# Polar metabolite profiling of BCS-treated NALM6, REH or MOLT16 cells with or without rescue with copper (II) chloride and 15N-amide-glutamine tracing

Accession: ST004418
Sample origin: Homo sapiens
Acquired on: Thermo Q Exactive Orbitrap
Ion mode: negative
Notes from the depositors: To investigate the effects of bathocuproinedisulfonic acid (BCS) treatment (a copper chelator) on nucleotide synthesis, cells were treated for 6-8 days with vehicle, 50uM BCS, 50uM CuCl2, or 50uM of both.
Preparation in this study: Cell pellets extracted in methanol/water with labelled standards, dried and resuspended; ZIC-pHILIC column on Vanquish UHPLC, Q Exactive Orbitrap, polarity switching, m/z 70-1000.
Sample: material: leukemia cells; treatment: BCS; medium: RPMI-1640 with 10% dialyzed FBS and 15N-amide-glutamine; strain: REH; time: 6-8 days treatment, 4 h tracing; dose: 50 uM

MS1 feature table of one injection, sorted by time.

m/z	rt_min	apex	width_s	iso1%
181.993	8.91	2.1e5	4	-
367.069	8.91	1.9e5	8	-
229.036	8.91	1.8e5	16	-
381.085	8.91	1.8e5	12	-
353.054	8.93	1.7e6	5	-
364.058	8.93	1.6e6	9	-
307.048	8.93	1.3e6	5	8
308.068	8.93	1.0e6	4	-
334.048	8.93	8.8e5	4	-
380.065	8.93	6.2e5	5	-
262.057	8.93	6.0e5	5	-
351.038	8.93	5.7e5	5	-
381.049	8.93	5.4e5	5	-
377.054	8.93	4.1e5	11	-
438.095	8.93	3.3e5	9	-
364.070	8.93	3.3e5	9	-
362.994	8.93	3.2e5	4	-
275.014	8.93	2.7e5	5	-
173.010	8.94	2.4e6	9	-
209.031	8.94	2.2e6	9	-
168.014	8.94	2.1e6	10	-
309.047	8.94	1.9e6	3	9
89.025	8.94	1.3e6	7	-
145.022	8.94	1.3e6	6	-
208.987	8.94	1.2e6	6	-
133.016	8.94	1.1e6	6	-
255.993	8.94	1.1e6	3	-
218.032	8.94	1.0e6	6	-
85.030	8.94	9.0e5	6	-
355.052	8.94	8.7e5	4	15
83.014	8.94	6.8e5	6	-
206.032	8.94	6.7e5	15	-
307.031	8.94	6.3e5	3	-
357.068	8.94	6.1e5	4	-
128.001	8.94	5.9e5	4	-
229.977	8.94	5.9e5	6	-
145.062	8.94	5.2e5	6	-
164.030	8.94	5.2e5	6	-
130.024	8.94	4.9e5	10	-
319.032	8.94	4.2e5	3	-
189.005	8.94	4.0e5	4	-
402.014	8.94	4.0e5	4	-
325.042	8.94	3.9e5	3	-
155.994	8.94	3.8e5	15	-
212.003	8.94	3.4e5	7	-
172.027	8.94	3.4e5	19	-
281.052	8.94	3.3e5	4	-
72.993	8.94	3.2e5	6	-
238.980	8.94	3.2e5	4	-
306.052	8.94	3.1e5	4	-
193.036	8.94	2.9e5	10	-
123.011	8.94	2.8e5	21	-
162.042	8.94	2.7e5	16	-
131.000	8.94	2.4e5	6	-
144.971	8.94	2.3e5	7	-
263.022	8.94	2.2e5	6	-
159.031	8.94	2.1e5	9	-
186.042	8.94	2.0e5	19	-
198.005	8.94	1.8e5	13	-
167.000	8.94	1.8e5	12	-
145.024	8.94	1.8e5	9	-
279.036	8.94	1.7e5	6	-
383.065	8.95	1.6e6	11	11
439.091	8.95	1.1e6	9	17
419.065	8.95	5.0e5	9	-
382.068	8.95	3.6e5	10	-
409.100	8.95	3.2e5	13	-
226.014	8.95	3.1e5	5	-
401.058	8.95	3.0e5	5	-
334.079	8.96	1.9e6	10	11
291.073	8.96	1.2e6	10	-
320.063	8.96	1.0e6	14	-
335.063	8.96	7.6e5	12	-
382.081	8.96	4.3e5	9	-
280.029	8.96	4.2e5	6	9
287.041	8.96	3.0e5	13	-
157.125	8.96	2.8e5	16	-
153.032	8.96	2.8e5	21	-
321.081	8.96	2.8e5	12	-
379.069	8.96	2.8e5	8	-
193.009	8.96	2.7e5	21	-
235.047	8.96	2.6e5	19	-
166.016	8.96	2.5e5	15	-
378.068	8.96	2.5e5	5	-
319.079	8.96	2.5e5	17	15
294.083	8.96	2.3e5	12	-
283.265	8.96	2.2e5	5	-
428.096	8.96	2.0e5	13	47
245.972	8.96	2.0e5	5	-
281.471	8.96	2.0e5	6	-
248.078	8.96	1.8e5	9	-
437.075	8.96	1.7e5	10	-
154.064	8.98	5.6e5	9	-
133.042	8.98	3.7e5	12	-
126.021	8.98	3.0e5	21	-
435.079	9.01	1.6e6	17	22
383.048	9.01	1.0e6	9	17
168.045	9.01	9.7e5	12	-
563.949	9.01	8.8e5	17	-
291.037	9.01	6.4e5	6	-
255.234	9.01	6.3e5	17	-
266.060	9.01	5.9e5	13	-
163.075	9.01	5.7e5	15	-
137.037	9.01	4.9e5	15	-
255.993	9.01	4.2e5	4	-
465.070	9.01	3.8e5	15	-
136.042	9.01	3.4e5	21	-
338.046	9.01	3.1e5	4	-
379.033	9.01	3.1e5	6	-
172.959	9.01	3.1e5	13	-
166.056	9.01	3.0e5	12	-
242.177	9.01	2.7e5	7	-
454.057	9.01	2.4e5	7	-
144.032	9.01	2.4e5	9	-
202.037	9.01	1.8e5	19	-
137.026	9.01	1.7e5	19	-
346.057	9.03	5.1e5	9	14
327.132	9.03	3.5e5	11	-
564.953	9.05	1.7e5	19	-
245.031	9.08	2.0e6	7	9
540.055	9.08	1.6e6	7	16
348.063	9.08	1.0e6	4	-
391.034	9.08	1.0e6	11	11
449.075	9.08	8.7e5	7	15
317.033	9.08	6.4e5	7	-
169.063	9.08	5.3e5	13	-
200.999	9.08	5.0e5	21	-
409.044	9.08	4.1e5	7	-
383.986	9.08	4.0e5	11	-
390.037	9.08	3.8e5	3	-
278.999	9.08	3.8e5	7	-
201.042	9.08	3.3e5	15	-
787.118	9.08	3.0e5	6	-
408.060	9.08	2.5e5	16	-
292.068	9.08	2.4e5	13	-
333.028	9.08	2.4e5	6	-
125.008	9.08	2.2e5	7	-
183.014	9.08	2.2e5	19	-
123.058	9.08	2.1e5	9	-
338.017	9.08	2.0e5	6	-
142.016	9.08	1.7e5	10	-
280.068	9.08	1.7e5	12	-
341.073	9.10	6.1e5	13	9
377.043	9.10	2.7e5	7	-
441.090	9.10	2.0e5	9	-
461.075	9.10	1.8e5	9	-
99.009	9.11	2.4e6	4	-
105.020	9.11	1.5e6	15	-
131.000	9.11	1.1e6	10	-
88.988	9.11	1.0e6	12	-
88.004	9.11	9.5e5	10	-
260.992	9.11	9.3e5	4	-
130.016	9.11	8.6e5	15	-
72.993	9.11	6.2e5	4	-
130.024	9.11	6.1e5	4	-
139.053	9.11	4.5e5	15	-
155.000	9.11	4.3e5	6	-
102.020	9.11	4.3e5	7	-
392.053	9.13	2.7e5	7	-
432.129	9.13	1.9e5	7	15
394.945	9.13	1.7e5	4	-
96.970	9.13	1.0e6	10	-
80.965	9.13	9.2e5	15	-
226.997	9.13	6.3e5	4	-
76.970	9.13	5.3e5	12	-
98.967	9.13	4.1e5	6	-
116.984	9.13	2.5e5	6	-
265.020	9.13	1.7e5	4	-
350.050	9.15	3.5e5	6	-
176.020	9.16	1.1e6	4	-
387.038	9.16	1.0e6	4	6
347.043	9.16	1.0e6	7	-
456.088	9.16	9.4e5	20	-
839.136	9.16	8.6e5	6	30
344.046	9.16	5.3e5	12	-
392.065	9.16	4.7e5	4	-
98.025	9.16	4.1e5	7	-
349.043	9.16	4.0e5	7	-
274.058	9.16	4.0e5	4	-
316.036	9.16	3.9e5	4	-
393.015	9.16	3.9e5	4	-
421.063	9.16	3.4e5	7	-
345.059	9.16	3.2e5	4	-
263.042	9.16	3.2e5	4	-
361.023	9.16	3.2e5	9	-
468.101	9.16	3.1e5	4	-
230.068	9.16	3.1e5	7	-
429.048	9.16	3.1e5	6	-
479.086	9.16	3.1e5	4	-
152.997	9.16	3.0e5	4	-
335.018	9.16	2.8e5	4	-
271.058	9.16	2.8e5	18	-
448.079	9.16	2.8e5	9	-
249.062	9.16	2.8e5	4	-
409.062	9.16	2.7e5	4	-
165.021	9.16	2.6e5	19	-
382.966	9.16	2.6e5	6	-
380.055	9.16	2.6e5	4	-
273.000	9.16	2.4e5	4	-
409.008	9.16	2.2e5	7	-
148.995	9.16	2.1e5	24	-
201.022	9.18	1.9e6	4	-
89.025	9.18	1.8e6	12	-
88.012	9.18	1.7e6	6	-
117.021	9.18	1.0e6	16	-
121.042	9.18	4.3e5	10	-
145.063	9.18	3.7e5	9	-
121.031	9.18	3.4e5	25	-
303.054	9.18	1.6e5	7	-
128.050	9.21	2.4e6	9	-
335.043	9.21	1.7e6	4	-
322.022	9.21	1.5e6	12	-
271.004	9.21	1.2e6	6	-
229.977	9.21	1.1e6	13	-
339.058	9.21	1.1e6	11	-
379.053	9.21	1.1e6	10	-
381.049	9.21	1.0e6	6	-
369.057	9.21	9.7e5	15	-
276.988	9.21	7.6e5	4	-
249.023	9.21	6.9e5	9	-
363.038	9.21	6.5e5	4	-
437.021	9.21	6.5e5	24	-
229.987	9.21	5.7e5	6	-
319.048	9.21	5.0e5	6	-
393.080	9.21	4.3e5	9	-
346.047	9.21	3.9e5	6	-
275.014	9.21	3.8e5	9	-
409.045	9.21	3.8e5	6	-
431.095	9.21	3.6e5	6	-
276.073	9.21	3.4e5	10	-
432.025	9.21	2.9e5	6	-
394.064	9.21	2.6e5	6	-
86.001	9.23	2.5e6	9	-
253.003	9.23	1.6e6	16	-
375.003	9.23	1.3e6	13	-
217.047	9.23	1.3e6	6	-
389.014	9.23	1.1e6	25	-
147.064	9.23	1.0e6	9	-
199.983	9.23	8.9e5	6	-
365.037	9.23	8.8e5	5	-
261.062	9.23	8.4e5	13	-
291.084	9.23	6.7e5	4	-
354.065	9.23	6.6e5	10	-
124.001	9.23	6.5e5	24	-
496.095	9.23	5.7e5	6	-
369.004	9.23	5.6e5	10	-
374.054	9.23	5.1e5	4	-
333.078	9.23	3.9e5	4	-
454.157	9.23	3.8e5	9	-
234.992	9.25	6.5e5	13	-
255.234	9.25	4.4e5	9	-
350.051	9.25	4.3e5	9	-
230.068	9.25	3.5e5	3	-
263.041	9.25	2.4e5	3	-
390.038	9.25	2.3e5	3	-
342.059	9.25	2.1e5	9	-
322.981	9.25	2.1e5	3	-
382.967	9.25	1.8e5	3	-
550.061	9.25	1.7e5	10	-
506.039	9.25	1.6e5	3	-
607.940	9.28	1.4e6	13	-
157.016	9.28	1.3e6	13	-
231.063	9.28	1.1e6	7	-
535.077	9.28	5.6e5	15	-
382.063	9.28	4.6e5	9	-
364.052	9.28	4.5e5	4	-
436.025	9.28	4.4e5	4	-
317.052	9.28	4.2e5	4	-
213.983	9.30	1.8e6	12	-
351.080	9.30	8.7e5	13	-
549.060	9.30	6.9e5	12	-
361.023	9.30	5.9e5	4	-
303.466	9.30	5.0e5	4	-
229.959	9.30	4.8e5	4	-
365.054	9.30	4.4e5	6	-
198.991	9.33	1.7e6	15	-
131.048	9.33	1.1e6	7	-
366.069	9.33	7.8e5	6	-
409.100	9.33	6.0e5	9	-
543.061	9.33	4.9e5	4	-
381.025	9.33	4.2e5	4	-
353.993	9.35	7.7e5	12	-
272.090	9.35	1.7e6	13	5
381.049	9.35	1.3e6	3	-
347.044	9.35	1.2e6	4	-
335.044	9.35	1.1e6	3	-
390.050	9.35	7.6e5	4	-
363.039	9.35	7.2e5	4	-
380.065	9.35	6.2e5	4	-
276.988	9.35	5.8e5	5	-
245.972	9.35	5.7e5	4	-
408.060	9.35	4.8e5	4	-
362.052	9.35	4.7e5	4	-
375.015	9.35	4.6e5	4	-
357.028	9.35	4.5e5	4	-
539.027	9.35	4.4e5	3	-
283.265	9.35	4.0e5	4	-
534.080	9.35	3.3e5	4	-
682.129	9.37	3.0e5	5	25
394.939	9.37	2.3e5	9	-
394.993	9.37	2.2e5	9	-
341.110	9.37	1.9e5	7	-
423.080	9.37	1.9e5	15	-
334.048	9.37	1.9e5	4	-
409.044	9.37	1.9e5	4	-
277.944	9.37	1.7e5	4	-
359.067	9.37	1.6e5	9	-
351.036	9.43	1.0e6	6	-
394.946	9.43	9.3e5	6	-
131.037	9.43	9.3e5	6	-
503.081	9.43	5.4e5	12	-
353.993	9.43	4.3e5	11	-
407.013	9.43	3.8e5	34	-
374.030	9.43	3.0e5	6	-
467.117	9.43	2.9e5	19	-
345.059	9.44	2.1e6	18	-
375.003	9.44	1.2e6	3	-
549.060	9.44	4.6e5	9	-
571.055	9.44	3.2e5	16	-
391.089	9.44	3.0e5	26	-
86.001	9.45	1.7e6	6	-
98.025	9.45	9.7e5	6	-
393.015	9.45	9.3e5	6	22
365.037	9.45	7.8e5	4	-
234.993	9.45	7.6e5	4	-
254.992	9.45	7.4e5	4	-
155.000	9.45	7.3e5	15	-
346.043	9.45	3.4e5	6	-
348.059	9.45	3.4e5	4	-
350.050	9.47	3.1e5	6	-
309.047	9.47	3.2e5	4	-
472.056	9.47	2.5e5	10	-
662.098	9.47	2.3e5	4	-
321.047	9.52	1.8e6	26	-
229.977	9.52	1.3e6	18	-
292.068	9.52	1.1e6	12	17
461.076	9.52	7.4e5	9	13
255.063	9.52	6.3e5	13	9
291.073	9.52	5.4e5	11	7
468.101	9.52	4.8e5	11	15
505.066	9.52	4.2e5	16	-
275.014	9.52	3.2e5	4	-
341.073	9.52	3.0e5	4	-
431.095	9.52	2.8e5	13	16
488.075	9.52	2.7e5	7	-
390.999	9.52	2.5e5	13	-
314.029	9.52	2.2e5	7	-
364.992	9.54	1.2e6	33	-
347.044	9.54	1.0e6	3	-
381.050	9.54	1.0e6	5	-
392.053	9.54	1.0e6	21	-
426.938	9.54	9.1e5	3	15
307.990	9.54	8.3e5	9	7
363.039	9.54	7.8e5	5	-
392.065	9.54	6.9e5	11	-
335.044	9.54	6.8e5	6	-
374.054	9.54	5.6e5	16	-
539.026	9.54	5.4e5	6	-
572.995	9.54	2.7e5	6	-
357.029	9.54	2.3e5	6	-
277.944	9.54	2.0e5	9	-
334.048	9.54	2.0e5	6	-
362.042	9.54	1.7e5	4	-
406.010	9.55	2.1e6	19	-
332.076	9.55	1.3e6	29	-
86.001	9.55	1.1e6	9	-
337.090	9.55	1.0e6	11	-
381.982	9.55	9.7e5	24	-
349.042	9.55	8.8e5	32	-
170.011	9.55	8.1e5	17	-
219.052	9.55	5.6e5	10	-
389.035	9.55	4.3e5	12	-
262.058	9.55	4.1e5	10	-
346.062	9.55	3.4e5	12	-
86.025	9.55	3.3e5	6	-
551.072	9.55	3.2e5	15	-
391.069	9.55	3.0e5	3	-
589.098	9.55	2.9e5	4	-
295.068	9.55	2.7e5	18	-
450.090	9.55	2.6e5	4	-
259.058	9.55	2.6e5	6	-
383.977	9.55	2.4e5	4	-
369.057	9.57	1.1e6	19	-
489.071	9.57	5.7e5	15	-
376.042	9.57	1.3e6	19	33
367.036	9.57	1.2e6	4	-
247.047	9.57	1.0e6	18	-
394.946	9.57	9.0e5	4	-
359.028	9.57	6.4e5	4	-
328.052	9.57	4.8e5	13	-
249.062	9.57	4.4e5	15	-
367.029	9.57	3.9e5	6	-
125.026	9.57	3.3e5	33	-
229.048	9.57	2.8e5	4	-
231.052	9.57	2.7e5	15	-
309.047	9.57	2.7e5	6	-
273.007	9.57	2.5e5	4	-
384.079	9.57	2.3e5	13	-
344.049	9.57	2.3e5	7	-
337.080	9.57	2.2e5	4	-
